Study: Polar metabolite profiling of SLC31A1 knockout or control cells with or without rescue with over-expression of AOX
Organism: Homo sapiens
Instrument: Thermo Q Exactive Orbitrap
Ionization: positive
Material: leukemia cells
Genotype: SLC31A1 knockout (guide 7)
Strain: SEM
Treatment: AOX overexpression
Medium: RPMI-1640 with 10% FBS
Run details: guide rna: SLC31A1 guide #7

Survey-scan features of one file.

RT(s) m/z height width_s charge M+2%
547 415.083 7.4e5 21 1 -
548 249.108 4.1e6 44 1 -
548 347.071 4.0e6 21 - -
548 191.066 2.5e6 13 1 -
548 329.060 1.2e6 18 1 -
548 239.066 8.5e5 18 1 -
548 268.102 7.3e5 44 - -
548 190.071 4.9e5 12 - -
550 90.055 2.9e6 13 1 -
550 257.077 2.6e6 19 1 -
551 294.081 4.2e6 12 1 -
551 74.096 1.2e6 24 - -
551 224.076 9.4e5 12 1 -
551 210.061 8.6e5 37 - -
551 106.050 7.3e5 7 - -
551 166.071 7.3e5 38 - -
551 301.052 4.8e5 15 - -
554 104.071 3.7e6 10 1 -
554 162.076 1.9e6 21 - -
554 86.060 6.5e5 15 - -
554 180.087 6.4e5 21 - -
554 361.182 4.7e5 13 - -
556 87.044 6.2e5 15 - -
557 106.050 1.4e6 12 - -
559 84.044 6.2e6 7 1 -
559 126.022 1.4e6 9 - -
559 508.109 5.9e5 10 1 -
559 76.039 4.5e5 19 - -
560 148.054 9.3e5 15 - -
560 252.108 7.7e5 12 - -
560 355.067 5.2e5 13 1 -
562 171.076 4.9e6 13 1 -
562 130.045 6.2e5 10 - -
562 558.163 5.5e5 12 1 -
562 540.156 5.1e5 12 1 -
562 110.057 4.2e5 18 - -
563 148.060 1.2e8 15 1 1
563 84.044 7.3e6 6 1 -
563 102.055 5.6e6 15 1 -
563 154.074 4.3e6 12 - -
563 136.064 1.1e6 12 - -
563 131.034 5.3e5 15 - -
563 149.058 5.1e5 13 - -
565 584.144 2.3e6 12 1 7
565 459.073 7.6e5 12 1 -
565 130.054 4.2e5 12 - -
566 216.063 1.5e6 12 - -
566 125.000 4.5e5 4 - -
568 419.081 2.5e6 13 1 -
568 437.091 9.1e5 33 1 -
569 185.070 9.2e5 6 - -
569 454.118 8.9e5 13 1 -
569 156.042 5.0e5 18 - -
571 339.107 8.1e5 12 - -
571 98.984 7.9e5 6 - -
572 367.138 1.6e7 9 1 2
572 262.050 5.4e6 19 - -
572 86.096 4.9e5 16 - -
572 166.026 4.3e5 16 - -
574 184.073 4.5e8 19 1 1
574 125.000 2.9e6 19 - -
574 206.055 1.7e6 15 - -
574 185.071 1.4e6 15 - -
574 139.055 5.8e5 15 - -
574 398.080 5.4e5 10 - -
575 399.143 2.9e6 18 1 4
575 176.103 1.1e6 13 - -
576 688.129 3.6e6 13 1 11
576 184.062 8.6e5 16 - -
576 159.076 7.5e5 16 - -
576 184.009 5.7e5 16 - -
576 710.112 4.0e5 13 1 -
578 505.069 3.1e7 15 1 7
578 508.072 3.4e6 15 1 9
578 477.080 1.3e6 24 1 -
579 527.051 6.9e5 15 1 -
582 321.092 1.3e6 16 1 -
582 98.984 1.1e6 12 - -
584 173.021 3.1e6 12 1 -
584 140.011 4.0e5 13 - -
584 195.003 4.0e5 9 - -
585 131.118 9.6e5 24 1 -
585 320.060 5.4e5 22 1 -
587 250.092 2.7e6 15 1 -
587 184.067 1.2e6 12 - -
590 210.061 1.4e6 22 1 28
590 611.097 4.8e5 15 1 -
591 428.035 2.6e7 15 1 3
591 230.066 7.9e6 16 1 1
591 855.058 1.1e6 10 1 10
591 245.113 5.8e5 15 1 -
591 491.032 4.6e5 16 1 22
593 166.071 5.3e7 15 1 1
593 136.062 1.7e6 28 1 -
593 320.108 9.9e5 13 1 8
593 120.066 9.7e5 18 - -
593 139.123 8.2e5 392 - -
594 296.063 2.3e6 15 1 -
594 450.018 9.0e5 27 1 -
594 325.042 6.2e5 13 1 -
596 608.088 1.9e6 13 1 6
596 204.086 7.3e5 15 1 -
597 260.076 4.4e5 30 - -
599 293.098 4.6e6 30 1 3
599 165.087 2.0e6 6 - -
599 192.050 1.0e6 27 1 -
599 191.066 8.3e5 30 1 -
599 278.086 7.8e5 40 - -
599 322.076 4.8e5 18 - -
599 233.065 4.0e5 13 - -
602 275.087 1.2e6 18 1 -
602 324.091 4.7e5 31 1 -
603 360.113 1.2e6 26 1 -
605 231.097 5.9e5 20 1 -
606 248.076 6.7e5 14 1 -
606 291.082 6.5e5 14 1 -
606 337.087 6.3e5 15 1 -
606 231.011 5.0e5 11 - -
611 365.067 9.1e5 23 1 -
611 349.053 5.7e5 14 1 -
618 391.086 4.3e5 33 1 -
621 324.058 4.6e5 12 1 -
623 263.124 5.5e5 12 1 -
624 335.073 7.0e5 12 1 -
627 347.071 8.4e5 21 - -
629 165.087 1.8e6 6 - -
629 321.092 1.2e6 6 - -
629 231.097 8.3e5 6 - -
629 249.108 6.6e5 6 - -
629 277.103 4.6e5 6 - -
632 348.055 5.3e5 15 1 -
632 347.058 4.5e5 18 - -
635 393.102 1.1e6 21 1 -
635 342.102 1.1e6 20 1 -
635 340.086 7.8e5 21 1 -
635 304.066 4.7e5 18 1 -
637 249.060 6.1e5 14 1 -
640 226.056 1.2e6 18 1 -
640 231.011 9.1e5 17 1 -
640 442.062 5.1e5 21 1 -
640 275.040 4.7e5 14 1 -
641 273.037 4.1e5 12 - -
643 335.058 4.9e5 15 1 -
643 330.102 4.3e5 15 1 -
644 210.061 3.0e6 14 1 2
644 365.081 2.9e6 26 1 2
646 584.087 8.1e5 14 1 5
646 165.087 6.3e5 6 - -
649 405.008 2.8e6 15 1 2
650 422.035 2.4e6 15 1 3
650 382.077 9.5e5 21 1 -
652 177.051 1.1e6 5 - -
652 426.990 4.1e5 17 1 -
655 177.051 2.3e6 9 1 -
655 134.045 1.6e6 12 1 -
655 291.130 1.2e6 12 1 -
656 364.064 2.1e6 14 - -
656 199.033 4.6e5 11 - -
656 152.057 4.5e5 14 - -
661 362.119 2.3e6 14 1 -
661 470.113 6.4e5 18 1 -
664 360.113 1.5e6 14 1 -
664 365.068 1.0e6 17 - -
664 307.065 7.8e5 15 1 -
666 305.097 1.2e6 12 1 -
667 470.079 6.9e5 14 1 -
669 277.103 5.3e5 11 1 -
673 404.024 1.5e6 15 1 3
682 364.098 1.2e6 14 1 -
687 164.067 9.4e5 17 1 13
687 123.040 6.2e5 17 1 16
687 195.025 5.0e5 14 - -
689 307.077 9.4e5 14 1 -
690 366.065 1.0e6 17 1 -
692 428.082 4.7e5 18 1 -
695 322.076 8.7e5 17 1 -
702 201.040 8.3e5 17 1 -
708 444.030 3.5e6 18 1 3
710 184.073 2.0e6 29 - -
710 307.077 6.3e5 15 - -
715 184.073 1.6e6 18 - -
719 361.039 1.0e6 18 1 -
719 378.065 6.1e5 18 1 -
719 383.021 4.8e5 17 1 -
728 400.088 1.1e6 15 1 -
730 480.098 5.6e5 17 1 -
731 306.093 1.6e6 12 1 2
731 328.074 4.8e5 12 1 -
731 263.087 4.2e5 12 1 -
733 402.086 6.0e5 15 1 -
750 133.097 5.0e5 22 1 -
762 366.065 9.8e5 17 1 3
762 371.021 5.0e5 18 1 -
801 367.133 9.3e5 12 1 3
802 322.076 6.1e6 12 1 2
802 344.058 4.1e6 12 1 2
802 171.149 8.0e5 59 - -
802 360.032 6.1e5 12 - -
802 304.066 5.8e5 11 1 -
802 665.126 5.4e5 8 1 8
